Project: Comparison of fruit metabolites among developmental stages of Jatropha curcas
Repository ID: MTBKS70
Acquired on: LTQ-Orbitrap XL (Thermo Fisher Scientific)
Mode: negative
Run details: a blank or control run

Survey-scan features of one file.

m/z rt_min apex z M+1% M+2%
577.281 32.09 4.1e4 - - -
494.122 32.09 3.5e4 - - -
720.195 32.12 3.9e4 - - -
577.187 32.12 3.4e4 - - -
394.975 32.15 6.8e4 - - -
577.134 32.15 3.0e4 - - -
330.979 32.18 5.6e4 - - -
338.132 32.18 4.8e4 - - -
197.913 32.18 3.6e4 - - -
455.267 32.18 3.1e4 - - -
577.165 32.21 3.9e4 - - -
579.212 32.21 3.3e4 - - -
285.028 32.21 3.0e4 - - -
441.072 32.24 5.8e4 - - -
422.257 32.24 3.3e4 - - -
577.122 32.27 4.5e4 - - -
194.988 32.27 4.3e4 - - -
1324.649 32.27 3.6e4 - - -
676.118 32.27 3.4e4 - - -
124.980 32.27 3.4e4 - - -
461.114 32.30 5.9e4 - - -
478.059 32.30 4.2e4 - - -
867.292 32.30 4.0e4 - - -
786.443 32.30 2.9e4 - - -
577.144 32.33 5.9e4 - - -
706.354 32.36 4.1e4 - - -
577.216 32.38 5.9e4 - - -
684.467 32.38 4.3e4 - - -
577.051 32.38 4.0e4 - - -
327.815 32.38 3.0e4 - - -
1137.656 32.41 4.3e4 - - -
248.960 32.41 3.4e4 - - -
407.246 32.41 3.3e4 - - -
348.109 32.44 5.1e4 - - -
130.992 32.44 5.0e4 - - -
402.148 32.44 4.3e4 - - -
829.318 32.44 4.2e4 - - -
443.241 32.44 3.8e4 - - -
746.504 32.47 3.1e4 - - -
576.861 32.50 5.8e4 - - -
